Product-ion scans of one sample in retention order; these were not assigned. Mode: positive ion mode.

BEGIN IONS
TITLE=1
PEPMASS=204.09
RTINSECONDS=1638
109.9404 2
112.0047 3
119.9059 3
125.9027 52
132.9664 2
134.0423 7
135.1188 3
138.0710 6
144.1163 5
146.1639 3
147.0409 5
148.1121 11
158.0607 4
160.0341 10
160.9994 13
162.0114 15
163.0576 12
168.0016 28
174.1273 3
174.9854 8
176.1473 22
181.9027 4
183.0460 2
185.9806 100
187.0169 15
187.8214 2
189.0605 17
194.9968 3
END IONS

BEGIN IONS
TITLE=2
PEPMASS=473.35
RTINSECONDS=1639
297.9827 7
301.2816 8
345.2143 13
359.2881 11
360.2412 11
370.2262 8
388.2442 10
397.1722 7
399.0052 10
411.2165 12
412.2317 7
413.2087 85
414.0576 15
414.9655 17
415.9097 7
419.3477 7
427.1650 31
428.3362 15
429.1355 39
430.1245 32
431.2043 100
437.4387 8
445.1364 18
446.2239 12
454.1174 14
455.2514 91
456.1970 52
457.1982 11
END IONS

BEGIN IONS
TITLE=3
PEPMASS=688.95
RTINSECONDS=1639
347.0941 15
396.2468 25
407.0946 18
423.4263 16
433.1412 17
439.1314 18
461.4297 19
463.3271 15
498.2100 29
559.2328 15
577.2499 14
597.2929 16
615.2816 14
627.3752 22
628.3119 26
630.1438 22
642.2964 16
643.2877 27
644.2661 26
645.1664 23
645.8248 16
653.2078 25
657.3679 15
660.2218 16
661.3959 21
670.2106 100
670.9005 24
671.4680 60
END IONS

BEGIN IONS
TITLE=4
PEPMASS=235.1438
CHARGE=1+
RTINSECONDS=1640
122.0402 4
136.0561 5
136.9763 3
150.0153 4
150.9309 5
161.1269 3
162.9473 40
164.1847 5
164.9828 4
174.1992 4
175.0196 11
176.0035 15
177.0118 9
178.0944 4
179.1703 18
189.0981 16
190.0975 8
191.1958 20
192.1712 6
193.0207 20
194.0299 9
203.1800 5
205.0992 13
206.0972 6
206.9725 18
215.2385 3
217.0569 100
218.1064 28
END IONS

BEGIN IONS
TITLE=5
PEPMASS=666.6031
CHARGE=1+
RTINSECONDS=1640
326.9497 13
339.9625 14
347.1059 21
368.9826 21
419.1606 16
462.3119 15
491.0103 18
505.1195 19
507.1177 14
509.1302 14
521.1063 21
527.2527 14
554.1587 24
566.0823 18
578.4719 15
594.5004 15
602.4011 59
607.4543 27
609.1909 29
610.3925 35
620.1071 20
620.9755 17
621.5084 15
622.1104 16
623.3116 47
639.2136 21
648.3285 100
649.3067 100
END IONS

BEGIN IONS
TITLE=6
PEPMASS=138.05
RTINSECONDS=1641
68.9756 23
82.0236 15
95.0657 16
95.9532 100
96.9686 97
107.9452 4
110.0945 60
110.9221 15
120.0682 19
120.8870 23
122.9618 5
END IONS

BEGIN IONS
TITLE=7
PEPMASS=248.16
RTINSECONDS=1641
148.0301 8
150.0796 6
161.1889 7
162.1102 5
164.1655 6
174.0746 6
175.2030 5
178.0105 11
180.1657 3
187.9933 15
189.1016 14
190.1152 14
191.2042 4
192.2068 12
202.1722 12
203.1636 11
204.0789 13
205.0249 19
206.0883 25
206.9728 10
212.1315 6
217.1928 5
218.1441 4
219.9782 16
230.0669 100
231.0520 32
231.9011 4
233.2294 6
END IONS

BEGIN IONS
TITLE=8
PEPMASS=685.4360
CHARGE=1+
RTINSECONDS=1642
291.1679 17
345.3595 14
362.3779 19
381.0100 15
395.0478 13
407.3954 23
425.2471 17
481.0596 14
501.2114 15
505.0417 14
513.4120 13
523.1520 13
525.3743 26
545.1194 13
582.9408 15
585.6104 16
604.3865 16
626.1406 18
627.4202 18
639.4143 51
640.8919 20
641.3922 28
655.2412 16
656.8195 15
657.3528 13
667.2816 100
668.3244 36
669.3381 16
END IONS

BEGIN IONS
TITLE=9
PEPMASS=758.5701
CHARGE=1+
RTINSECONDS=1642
240.2304 13
329.1875 16
365.1968 14
374.0949 13
399.1070 14
438.3587 44
443.1017 15
458.4504 13
460.0550 14
513.3624 19
580.2014 15
599.2238 15
613.4908 18
639.5328 34
640.3118 16
642.2590 17
648.3621 23
657.9594 19
662.9188 30
671.3699 16
700.4190 12
701.2401 21
714.0890 33
715.4031 25
717.4162 14
731.3359 13
740.2334 100
741.6689 13
END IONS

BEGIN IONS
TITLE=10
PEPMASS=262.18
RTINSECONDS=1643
146.0100 5
159.9889 7
161.0952 5
174.1212 6
175.0649 5
176.1981 8
188.1688 8
189.0582 11
190.0448 11
192.1458 6
201.0924 5
202.0657 12
203.1860 9
204.1326 15
206.1550 10
216.0897 18
217.0642 13
218.1454 16
219.2618 13
220.1447 18
226.1478 5
232.2482 6
233.1293 7
234.1588 18
234.9841 6
244.1401 100
245.0592 30
247.2112 12
END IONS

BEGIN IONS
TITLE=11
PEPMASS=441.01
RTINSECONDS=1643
237.0129 6
254.1819 6
340.2232 8
354.3969 7
366.3148 6
369.2391 6
378.1861 15
379.2660 10
380.1396 10
381.1548 26
382.2068 11
383.0763 11
384.0697 10
394.2628 9
395.1212 17
396.3072 17
397.2062 32
398.0899 11
399.2294 7
404.0718 8
405.2767 13
408.1709 7
409.0933 11
412.2907 12
413.1636 17
422.1606 68
423.1337 100
424.0798 15
END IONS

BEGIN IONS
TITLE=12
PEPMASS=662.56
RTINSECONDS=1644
212.1595 17
319.2336 12
361.1245 14
409.2670 11
419.0000 15
424.2586 13
457.1971 14
460.1725 12
488.4161 19
502.5247 13
516.1057 15
516.8159 13
545.3839 11
578.3044 28
601.2880 20
603.3019 22
605.4764 12
616.1541 25
618.3741 50
619.1905 30
620.3868 14
626.0205 19
630.1783 11
634.5711 35
635.3961 14
644.2255 69
645.2488 100
645.9335 14
END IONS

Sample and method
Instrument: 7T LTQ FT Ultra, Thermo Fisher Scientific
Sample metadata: method: reverse phase LC, positive ESI, FT-ICR; run type: pooled QC
Title: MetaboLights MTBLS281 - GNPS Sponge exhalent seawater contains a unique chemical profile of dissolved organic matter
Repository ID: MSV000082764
